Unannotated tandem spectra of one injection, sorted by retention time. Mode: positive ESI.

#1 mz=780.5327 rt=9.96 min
           Peak m/z  relative abundance
            116.072                  57
            118.087                 194
            119.117                  22
            120.104                  24
            439.201                 159
            495.264                 865
            496.268                 279
            497.268                  29
            551.327                 999
            552.335                 334
            553.332                  86
            607.388                 846
            608.394                 390
            609.396                  77
            610.409                  23
            663.451                 578
            664.456                 290
            665.462                  78
            666.450                  24

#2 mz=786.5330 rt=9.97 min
           Peak m/z  relative abundance
            122.097                  40
            124.040                  25
            124.087                 999
            125.081                 256
            126.068                  24
            126.086                  20
            439.201                  49
            495.267                 170
            496.269                  35
            551.329                 190
            552.332                  67
            607.397                 148
            608.395                  68
            609.405                  22
            663.457                 121
            664.455                  58

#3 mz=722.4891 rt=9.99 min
           Peak m/z  relative abundance
            383.141                  21
            439.202                 225
            440.208                  47
            495.265                 973
            496.269                 315
            497.272                  51
            551.328                 999
            552.331                 361
            553.338                  62
            607.392                 790
            608.395                 339
            609.398                  64
            663.455                 413
            664.459                 197
            665.464                  43
            685.436                 977
            686.440                  53

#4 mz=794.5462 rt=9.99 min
           Peak m/z  relative abundance
            132.102                 268
            136.061                  32
            383.138                  20
            439.202                  80
            440.199                  27
            495.264                 760
            496.269                 208
            497.270                  45
            551.242                  37
            551.326                 997
            552.329                 409
            553.330                  64
            607.389                 999
            608.390                 381
            609.395                  93
            663.449                 628
            664.455                 317
            665.460                  62

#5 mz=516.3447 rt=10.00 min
           Peak m/z  relative abundance
            115.076                  56
            157.124                 156
            185.143                  28
            186.081                  22
            188.078                  22
            215.163                  47
            216.167                  23
            220.074                  25
            244.180                  21
            245.096                  35
            287.142                  28
            295.193                  37
            328.191                  37
            347.146                  57
            353.220                  27
            353.253                  22
            371.233                  35
            384.138                  22
            403.202                 273
            411.276                  35
            414.237                  21
            429.278                  59
            430.291                  26
            459.266                  43
            505.333                  31
            516.349                 999

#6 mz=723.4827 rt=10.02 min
           Peak m/z  relative abundance
            439.189                 111
            440.198                  41
            495.261                 622
            496.261                 199
            497.240                  37
            497.274                  48
            551.324                 749
            552.323                 251
            553.294                  38
            553.327                  45
            553.357                  42
            607.389                 559
            608.404                 241
            609.384                  57
            663.453                 326
            664.466                 138
            665.406                  32
            665.466                  45
            685.279                  35
            685.435                 999
            686.437                 263

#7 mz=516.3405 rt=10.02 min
           Peak m/z  relative abundance
             99.046                  48
            115.078                  53
            117.090                  62
            119.080                  53
            138.047                  43
            139.118                  52
            147.109                  44
            149.138                  44
            157.120                 154
            159.146                  55
            210.203                  51
            243.090                  69
            245.114                  52
            246.116                  43
            256.268                  52
            277.206                  44
            285.123                  51
            313.209                  54
            347.132                  48
            371.251                  44
            384.200                  69
            403.199                 135
            429.334                  49
            459.261                  54
            513.317                  47
            513.442                  44
            516.337                 999

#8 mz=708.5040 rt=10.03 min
           Peak m/z  relative abundance
            147.089                  62
            220.166                  52
            244.083                  70
            244.128                 189
            262.153                  40
            289.110                  45
            313.254                  43
            343.196                  47
            366.210                  50
            380.158                  51
            439.146                  53
            439.203                 296
            440.244                  56
            495.174                 119
            495.269                 999
            496.147                  40
            496.276                 240
            497.282                  71
            512.291                  42
            551.179                  79
            551.232                  56
            551.343                 993
            552.353                 302
            553.331                  89
            607.250                  75
            607.392                 780
            608.273                  68
            608.405                 436
            609.386                  90
            663.273                  97
            663.393                  81
            663.463                 558
            664.461                 245
            665.263                  40
            665.425                  46
            665.470                 101

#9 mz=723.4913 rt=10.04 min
           Peak m/z  relative abundance
            439.183                 149
            440.189                  50
            495.157                 100
            495.244                 851
            496.178                  48
            496.247                 285
            497.250                  64
            551.221                 148
            551.305                 788
            551.488                  87
            552.210                  45
            552.309                 309
            553.311                  56
            607.259                 108
            607.288                 108
            607.368                 519
            607.400                 445
            607.496                  88
            608.283                  54
            608.369                 214
            608.412                 184
            608.497                  37
            609.372                  48
            663.316                  69
            663.423                 183
            663.471                 345
            663.600                  52
            664.480                 154
            665.427                  41
            685.298                 230
            685.406                 999
            685.450                 859
            685.590                 148
            686.294                  63
            686.409                 278
            686.594                  50

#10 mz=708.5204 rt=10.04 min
           Peak m/z  relative abundance
            147.079                  57
            169.135                  65
            197.126                  49
            203.181                  53
            215.166                  58
            238.133                  47
            244.132                 405
            245.140                  51
            331.166                  47
            331.293                  50
            368.212                  53
            439.172                 136
            439.231                 155
            440.194                  58
            465.285                  71
            479.218                  47
            495.277                 788
            496.234                 146
            496.281                 162
            497.248                 106
            551.123                  61
            551.257                 151
            551.335                 999
            552.140                  50
            552.337                 334
            607.403                 812
            608.298                  92
            608.402                 367
            609.390                  47
            609.444                  56
            663.333                  61
            663.467                 358
            664.471                 223
            664.548                  93
            665.422                  52
            665.506                  65

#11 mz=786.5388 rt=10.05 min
           Peak m/z  relative abundance
            105.057                  77
            122.087                  72
            123.084                  88
            124.032                  83
            124.083                 999
            125.080                 568
            126.074                  90
            127.062                  37
            439.161                  79
            439.228                  41
            440.180                  51
            495.147                  33
            495.227                 187
            496.123                  43
            496.235                  90
            496.300                  65
            497.263                  40
            551.213                  82
            551.301                 194
            551.388                 129
            551.455                  62
            552.290                  89
            552.325                 112
            552.372                  58
            553.293                  33
            553.374                  37
            607.289                 127
            607.350                 192
            607.522                  47
            608.333                 130
            608.516                  56
            609.344                  40
            609.392                  47
            663.323                  50
            663.447                 134
            664.396                  79

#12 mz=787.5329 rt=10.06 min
           Peak m/z  relative abundance
            103.112                  25
            122.101                  35
            123.082                  26
            123.106                  45
            124.080                 999
            125.075                 410
            125.090                 486
            126.055                  44
            126.092                  76
            128.055                  27
            339.207                  26
            439.163                  25
            439.243                  37
            495.246                 194
            495.334                 113
            496.220                  38
            496.269                  80
            496.315                  66
            551.117                  34
            551.179                  36
            551.235                  45
            551.316                 240
            551.378                 171
            551.413                 150
            552.242                  25
            552.326                  95
            552.400                  59
            607.376                 158
            607.420                 157
            607.472                  91
            608.370                  81
            608.493                  72
            663.440                 117
            663.516                  60
            664.442                  44
            784.106                  27

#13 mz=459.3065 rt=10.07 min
           Peak m/z  relative abundance
            158.068                  61
            225.049                  58
            240.132                  64
            256.185                  66
            257.142                  58
            312.179                  60
            312.209                  58
            457.192                  67
            457.247                  88
            457.359                 999

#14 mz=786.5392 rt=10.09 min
           Peak m/z  relative abundance
            105.075                  27
            122.098                  30
            123.096                  35
            124.037                  23
            124.088                 999
            125.084                 331
            126.082                  40
            439.202                  32
            440.212                  26
            495.265                 221
            496.266                  60
            497.278                  51
            551.266                  21
            551.326                 301
            552.330                 134
            553.334                  45
            607.388                 216
            608.389                  84
            609.399                  27
            663.457                 123
            664.456                  62
            665.451                  44

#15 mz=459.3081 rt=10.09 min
           Peak m/z  relative abundance
            110.074                  18
            111.111                  28
            127.090                  25
            132.096                  20
            136.080                  23
            157.095                  19
            186.105                  20
            188.087                  19
            209.164                  53
            224.070                  20
            300.144                  19
            309.305                  19
            312.205                  25
            385.221                  26
            457.354                 524
            459.309                 999

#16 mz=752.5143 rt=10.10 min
           Peak m/z  relative abundance
            139.116                  39
            159.120                  42
            169.124                  39
            288.128                  43
            299.275                  43
            312.087                  41
            353.178                  37
            363.176                  55
            395.359                  37
            426.323                  40
            439.202                 189
            440.200                 103
            463.290                  46
            468.258                  42
            484.189                  37
            495.266                 999
            496.275                 311
            497.278                  94
            551.263                  58
            551.327                 754
            552.335                 361
            553.329                  85
            607.391                 883
            608.395                 358
            609.383                  58
            611.274                  39
            663.450                 388
            664.459                 274
            665.462                  55
            666.456                  45
            685.342                  37
            685.433                 230
            686.404                  39
            708.357                  51
            750.500                  43

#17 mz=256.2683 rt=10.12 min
           Peak m/z  relative abundance
             95.097                 332
            102.099                 900
            111.126                 268
            116.112                 387
            120.058                 280
            121.082                 288
            132.091                 276
            135.088                 304
            154.072                 320
            172.087                 762
            182.111                 344
            195.083                 276
            210.117                 999
            211.013                 288
            211.083                 324
            212.125                 837
            213.130                 284
            214.112                 383
            214.224                 316
            215.113                 387
            215.142                 339
            218.165                 288
            237.085                 268

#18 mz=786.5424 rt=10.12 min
           Peak m/z  relative abundance
            105.075                  66
            107.060                  25
            122.105                  46
            123.057                  25
            123.086                  21
            123.105                  22
            124.032                  22
            124.090                 999
            125.087                 347
            126.074                  25
            126.104                  26
            439.221                  40
            495.204                  24
            495.273                 164
            496.282                  92
            497.287                  33
            551.346                 270
            552.352                 102
            553.351                  35
            607.407                 173
            608.289                  24
            608.417                  62
            609.411                  33
            663.469                  97
            664.472                  55
            665.471                  31

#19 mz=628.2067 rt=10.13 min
           Peak m/z  relative abundance
            167.061                 164
            223.071                 675
            223.123                  68
            224.076                 109
            225.048                 445
            226.043                  82
            227.044                  76
            228.044                  68
            267.014                  94
            281.056                  86
            285.013                 568
            286.014                 153
            287.021                  87
            290.158                  66
            297.096                 138
            298.920                  67
            299.071                 999
            300.073                 392
            301.064                 181
            303.023                 241
            355.027                 114
            355.085                 962
            356.081                 301
            357.020                  59
            357.086                 234
            357.132                  59
            358.945                  64
            359.037                 435
            359.098                  93
            360.033                 161
            361.051                  99
            371.122                 100
            373.097                 155
            374.101                 102
            375.087                  65
            430.098                  77

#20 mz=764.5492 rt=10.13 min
           Peak m/z  relative abundance
             98.085                  50
            100.069                  61
            100.094                  61
            101.073                 999
            102.076                 241
            102.094                 208
            102.115                  77
            104.069                 123
            125.056                  51
            179.075                  59
            189.093                  50
            236.187                  50
            264.133                  50
            345.188                  48
            360.229                  76
            369.167                  50
            495.281                 173
            496.192                  49
            496.240                  51
            531.233                  50
            551.243                  61
            551.273                  81
            551.338                 141
            551.424                 117
            552.350                  82
            607.301                  55
            607.391                 123
            607.492                  51
            608.427                  71
            663.355                  57
            663.414                 115
            663.462                  64
            664.426                  66
            685.531                  60

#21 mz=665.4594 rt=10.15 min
           Peak m/z  relative abundance
            383.146                  83
            439.205                 335
            440.203                 104
            495.269                 999
            496.280                 364
            497.290                  63
            551.342                 586
            552.344                 221
            553.351                  47
            607.270                  26
            607.402                 257
            608.405                 110
            609.398                  30
            663.464                  68

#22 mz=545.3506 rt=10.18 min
           Peak m/z  relative abundance
            115.075                  36
            157.044                  39
            157.121                 153
            183.053                  75
            185.079                  73
            193.127                  35
            215.172                  38
            273.148                  31
            371.227                  55
            429.301                  38
            434.239                  44
            469.322                  46
            543.365                  32
            545.355                 999

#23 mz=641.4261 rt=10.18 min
           Peak m/z  relative abundance
            117.094                 999
            157.114                 393
            175.130                 671
            215.124                 429
            233.154                 891
            233.189                 563
            234.132                 848
            234.160                 642
            251.134                 387
            255.143                 337
            280.135                 760
            291.195                 416
            291.223                 288
            313.174                 652
            313.201                 341
            313.226                 396
            320.151                 367
            331.200                 678
            371.208                 373
            389.222                 855
            430.273                 331
            447.265                 721
            447.318                 390
            448.291                 350
            477.329                 337
            479.264                 288
            487.249                 334
            505.334                 514
            505.384                 305
            563.344                 740
            563.397                 344
            564.343                 354
            639.376                 387
            639.486                 314

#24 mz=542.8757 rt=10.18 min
           Peak m/z  relative abundance
            115.092                 284
            117.083                 447
            157.115                 999
            175.133                 341
            215.154                 527
            215.177                 364
            216.156                 299
            233.169                 306
            256.267                 281
            295.164                 449
            311.285                 437
            331.242                 289
            429.267                 519
            482.404                 314
            524.298                 281
            541.186                 371

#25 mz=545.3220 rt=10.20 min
           Peak m/z  relative abundance
             99.087                 982
            115.081                 999
            157.112                 999
            215.174                 761
            295.190                 630
            331.192                 666
            353.208                 833
            371.226                 621
            429.255                 716
            429.297                 707
            482.349                 698
            487.285                 644
            543.346                 612

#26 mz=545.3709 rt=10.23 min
           Peak m/z  relative abundance
            157.122                 999
            177.090                 201
            215.188                 210
            371.237                 322
            371.292                 192
            429.274                 304
            429.370                 172
            543.314                 171
            543.365                 227

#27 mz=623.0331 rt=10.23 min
           Peak m/z  relative abundance
            269.925                  70
            287.949                  59
            289.940                  53
            291.936                  49
            331.944                 155
            333.936                  50
            351.932                  58
            352.940                  51
            393.946                 170
            393.963                 170
            394.009                 102
            394.058                 100
            395.950                  48
            413.953                 162
            414.037                  51
            414.077                  89
            415.964                 167
            416.061                  55
            455.975                 241
            456.089                  63
            457.959                  65
            475.983                 229
            476.097                 101
            477.961                 314
            477.986                 337
            478.064                 118
            478.100                 136
            539.982                 999
            540.114                 371
            540.986                 125
            541.026                  75
            541.140                  49
            557.984                 280
            558.025                 318
            558.123                 142
            558.995                  49

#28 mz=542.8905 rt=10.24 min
           Peak m/z  relative abundance
            115.069                 337
            157.121                 999
            157.151                 640
            177.079                 411
            215.168                 322
            215.217                 278
            273.211                 194
            309.195                 214
            370.252                 216
            371.228                 225
            411.298                 220
            429.268                 381
            540.483                 217
            541.369                 194

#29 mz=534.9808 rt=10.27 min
           Peak m/z  relative abundance
            157.115                 494
            157.148                 296
            158.158                 186
            159.140                 145
            215.165                 139
            233.179                 143
            236.146                 204
            255.148                 136
            266.125                 149
            281.291                 336
            281.315                 194
            282.284                 999
            282.346                 198
            283.259                 238
            283.310                 153
            299.298                 140
            299.362                 195
            300.310                 140
            347.123                 234
            347.162                 180
            403.194                 482
            403.241                 409
            403.280                 268
            404.198                 190
            411.260                 257
            459.255                 728
            459.312                 187
            459.390                 228
            460.242                 161
            460.348                 176
            473.252                 158
            487.267                 145
            516.288                 142
            516.351                 139
            516.479                 139
            533.387                 154

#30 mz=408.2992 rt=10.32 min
           Peak m/z  relative abundance
             98.979                  61
            136.074                  67
            150.107                 132
            164.123                 190
            167.092                  61
            171.033                  69
            172.990                  65
            178.114                 166
            178.137                 276
            192.144                 151
            193.084                  66
            196.134                  94
            206.136                  98
            206.167                 175
            213.104                  57
            220.176                  76
            221.185                  92
            222.179                  56
            235.127                  57
            248.131                  89
            248.183                 182
            250.157                 137
            250.195                 999
            251.128                  93
            251.203                  85
            263.064                  57
            266.189                 161
            283.186                  55
            307.210                  96
            338.217                  58

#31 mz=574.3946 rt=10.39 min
           Peak m/z  relative abundance
            115.088                  36
            132.099                  44
            157.126                 117
            187.099                  47
            192.112                  37
            195.064                  53
            213.152                  37
            215.161                 150
            216.000                  35
            223.052                  41
            229.151                  44
            240.131                  39
            295.196                  36
            311.193                  36
            353.210                  39
            371.239                  56
            411.247                  45
            419.301                  40
            429.300                  41
            465.253                  49
            469.333                  67
            572.040                  57
            572.186                  39
            574.394                 999

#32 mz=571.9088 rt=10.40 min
           Peak m/z  relative abundance
             97.064                 111
            115.078                 124
            117.091                 125
            157.123                 999
            158.127                 192
            215.165                 313
            216.181                 100
            221.052                 105
            229.157                 157
            230.160                 100
            233.152                 135
            233.175                 106
            239.075                 126
            241.061                 173
            241.085                 129
            279.098                 112
            295.190                 190
            311.298                 137
            353.227                 129
            371.238                 231
            389.266                 191
            429.284                 188
            469.286                 120
            487.321                 101
            527.358                 207
            568.562                 144
            569.370                 108
            569.422                 239
            569.547                 239
            570.328                 116

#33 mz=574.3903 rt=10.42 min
           Peak m/z  relative abundance
            115.075                 541
            157.120                 999
            215.134                 294
            241.067                 343
            273.195                 282
            296.190                 314
            371.234                 332
            371.266                 324
            371.300                 410
            447.301                 281

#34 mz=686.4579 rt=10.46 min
           Peak m/z  relative abundance
            101.059                  64
            132.109                  63
            137.108                  56
            164.138                  52
            178.145                  62
            188.093                  55
            208.983                  50
            225.042                  68
            229.121                  60
            235.148                  51
            254.112                  49
            263.146                  53
            280.308                  50
            291.113                  51
            299.107                  64
            301.130                 120
            310.221                  50
            352.154                  47
            386.221                  57
            474.379                  80
            483.361                  51
            486.262                  55
            517.408                  60
            545.279                  57
            684.339                  51
            684.440                  48
            686.468                 999

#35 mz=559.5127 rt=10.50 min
           Peak m/z  relative abundance
            103.134                  12
            109.094                  12
            125.100                  16
            130.101                  13
            132.109                  12
            133.081                  14
            141.109                  13
            144.063                  14
            157.123                  34
            157.149                  13
            167.113                  13
            170.069                  12
            173.100                  13
            177.000                  13
            177.084                  60
            184.075                  13
            188.063                  12
            193.118                  39
            198.140                  12
            214.142                  13
            233.177                  12
            251.106                  15
            269.141                  12
            279.126                  12
            282.104                  15
            309.220                  19
            310.206                  12
            313.164                  21
            340.150                  12
            353.236                  19
            400.137                  13
            401.120                  16
            447.274                  15
            498.347                  15
            542.503                  12
            559.517                 999

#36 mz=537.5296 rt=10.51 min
           Peak m/z  relative abundance
            281.291                 182
            281.351                  56
            282.276                 999
            283.286                 201
            284.304                  24
            299.303                 149
            299.355                  52
            300.291                  34

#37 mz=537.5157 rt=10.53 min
           Peak m/z  relative abundance
            122.092                  25
            254.209                  21
            254.241                  31
            281.278                 161
            282.264                 999
            283.272                 210
            283.325                  75
            284.273                  72
            297.264                  23
            299.285                 125
            299.348                  45
            300.270                  23
            305.140                  21
            310.289                  29

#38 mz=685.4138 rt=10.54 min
           Peak m/z  relative abundance
            121.092                 596
            133.095                 645
            147.057                 669
            161.106                 540
            167.088                 548
            201.003                 661
            207.021                 540
            223.036                 701
            231.107                 572
            253.153                 564
            263.098                 814
            282.290                 773
            283.132                 685
            310.087                 838
            317.140                 790
            326.133                 540
            360.037                 693
            455.173                 596
            477.320                 572
            515.025                 588
            544.350                 564
            682.379                 596
            683.462                 999

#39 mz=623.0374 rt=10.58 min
           Peak m/z  relative abundance
            269.941                  52
            287.952                  48
            289.951                  63
            290.934                  35
            331.959                 107
            349.967                  45
            351.966                  60
            353.965                  61
            373.967                  49
            393.978                 199
            413.984                 158
            415.981                 109
            455.995                 169
            457.992                  63
            476.001                 222
            477.998                 355
            478.998                  54
            540.016                 869
            541.022                 124
            558.028                 253
            559.025                  48
            623.043                 999

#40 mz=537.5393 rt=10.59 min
           Peak m/z  relative abundance
            254.250                  20
            281.300                 117
            282.179                  20
            282.222                  32
            282.282                 999
            282.340                  23
            283.286                 245
            299.310                 126
            300.313                  24

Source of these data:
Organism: Staphylococcus aureus
MS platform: maXis
Study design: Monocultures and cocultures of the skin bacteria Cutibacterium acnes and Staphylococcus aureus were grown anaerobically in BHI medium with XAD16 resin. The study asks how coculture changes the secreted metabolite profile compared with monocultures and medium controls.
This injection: method: C18 reversed phase, maXis Q-TOF, ESI positive; material: culture XAD16 extract; strain: JE2; extract: methanol-water (4:1); treatment: monoculture; setting: anaerobic; medium: BHI with XAD16
Project: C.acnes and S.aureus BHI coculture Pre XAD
